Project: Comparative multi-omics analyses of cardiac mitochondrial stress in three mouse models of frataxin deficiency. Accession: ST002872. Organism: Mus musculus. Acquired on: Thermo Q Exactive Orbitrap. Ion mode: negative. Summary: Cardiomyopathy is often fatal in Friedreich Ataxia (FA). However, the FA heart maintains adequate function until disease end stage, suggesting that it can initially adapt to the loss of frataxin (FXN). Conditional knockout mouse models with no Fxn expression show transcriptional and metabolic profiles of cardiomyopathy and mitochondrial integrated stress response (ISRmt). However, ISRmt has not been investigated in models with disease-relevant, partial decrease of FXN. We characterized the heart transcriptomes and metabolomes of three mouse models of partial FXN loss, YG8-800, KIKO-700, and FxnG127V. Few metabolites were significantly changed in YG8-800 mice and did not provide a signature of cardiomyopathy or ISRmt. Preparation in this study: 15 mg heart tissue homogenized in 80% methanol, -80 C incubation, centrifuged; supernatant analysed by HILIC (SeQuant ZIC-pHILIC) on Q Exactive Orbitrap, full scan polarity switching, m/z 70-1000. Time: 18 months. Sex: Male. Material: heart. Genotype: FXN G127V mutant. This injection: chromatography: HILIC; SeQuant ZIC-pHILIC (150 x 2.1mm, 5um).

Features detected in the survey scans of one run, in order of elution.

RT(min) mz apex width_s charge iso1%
15.03 312.955 1.4e4 17 - -
15.03 183.066 1.2e4 38 - -
15.06 100.012 1.7e4 93 - -
15.06 376.995 1.5e4 11 - -
15.06 408.955 1.3e4 12 - -
15.08 310.978 6.6e4 20 - -
15.08 372.970 2.2e4 25 - -
15.08 332.948 1.7e4 16 - -
15.08 166.062 1.4e4 35 - -
15.10 304.188 9.3e4 23 - -
15.10 202.026 4.1e4 253 - -
15.10 295.004 3.8e4 19 - -
15.10 288.988 3.1e4 17 - -
15.10 310.965 3.0e4 17 - -
15.10 191.034 2.8e4 73 - -
15.10 232.988 2.2e4 17 - -
15.10 190.951 1.8e4 24 - -
15.10 342.143 1.5e4 12 - -
15.10 275.008 1.4e4 9 - -
15.10 174.019 1.3e4 12 - -
15.12 230.151 3.7e4 25 - -
15.12 150.001 3.0e4 13 - -
15.12 143.054 1.6e4 173 - -
15.12 144.992 1.2e4 16 - -
15.12 98.974 1.2e4 9 - -
15.15 114.030 2.0e4 114 - -
15.15 157.014 1.9e4 47 - -
15.15 129.970 1.3e4 63 - -
15.17 304.061 4.2e4 17 - -
15.19 205.035 5.4e4 19 - -
15.19 132.057 1.4e4 19 - -
15.19 305.191 1.4e4 20 - -
15.19 158.127 1.4e4 67 - -
15.19 83.014 1.2e4 12 - -
15.19 141.011 1.2e4 19 - -
15.19 176.981 1.2e4 28 - -
15.19 237.098 1.2e4 13 - -
15.19 209.057 1.1e4 15 - -
15.21 175.025 9.0e4 16 - -
15.21 140.072 1.4e4 38 - -
15.21 109.008 1.2e4 12 - -
15.24 127.034 1.3e4 57 - -
15.26 185.118 1.9e4 249 - -
15.26 187.010 1.3e4 69 - -
15.26 98.036 1.2e4 39 - -
15.28 149.989 1.3e4 27 - -
15.30 338.988 6.6e4 71 - -
15.30 422.087 6.1e4 16 1 21
15.30 170.082 1.4e4 74 - -
15.32 484.048 7.1e4 13 1 17
15.32 128.031 1.7e4 38 - -
15.32 97.041 1.2e4 32 - -
15.35 560.044 1.8e4 11 - -
15.35 114.030 1.6e4 9 - -
15.35 180.041 1.6e4 85 - -
15.35 582.026 1.5e4 11 - -
15.35 156.925 1.3e4 104 - -
15.35 231.006 1.3e4 30 - -
15.35 360.970 1.3e4 40 - -
15.35 201.113 1.2e4 24 - -
15.35 168.041 1.1e4 24 - -
15.37 150.001 2.9e4 12 - -
15.37 119.025 1.7e4 94 - -
15.42 358.943 1.6e4 55 - -
15.42 80.975 1.1e4 12 - -
15.44 164.998 1.2e4 12 - -
15.46 364.960 1.5e4 31 - -
15.48 154.965 8.4e4 19 - -
15.51 254.959 3.5e4 67 - -
15.51 216.981 1.5e4 20 - -
15.53 116.983 3.9e4 32 - -
15.53 238.981 2.5e4 65 - -
15.53 276.941 2.0e4 165 - -
15.53 114.030 1.7e4 26 - -
15.53 394.906 1.6e4 30 - -
15.55 241.217 1.3e4 35 - -
15.57 323.146 2.2e4 23 - -
15.57 117.015 1.3e4 109 - -
15.57 187.120 1.2e4 16 - -
15.57 122.061 1.2e4 31 - -
15.57 166.062 1.2e4 9 - -
15.57 137.072 1.1e4 15 - -
15.62 181.947 1.8e4 151 - -
15.64 112.987 1.9e4 16 - -
15.64 121.004 1.3e4 39 - -
15.66 114.936 4.6e4 19 - -
15.66 155.010 1.7e4 134 - -
15.66 312.903 1.3e4 47 - -
15.66 209.056 1.3e4 23 - -
15.69 177.055 1.2e4 69 - -
15.69 117.023 1.1e4 8 - -
15.71 150.001 2.6e4 9 - -
15.71 230.076 1.9e4 23 - -
15.71 287.110 1.8e4 24 - -
15.73 303.087 1.7e4 22 - -
15.73 309.104 1.7e4 16 - -
15.73 385.016 1.6e4 20 - -
15.73 253.093 1.3e4 22 - -
15.75 265.057 5.8e4 23 - -
15.75 313.186 1.7e4 20 - -
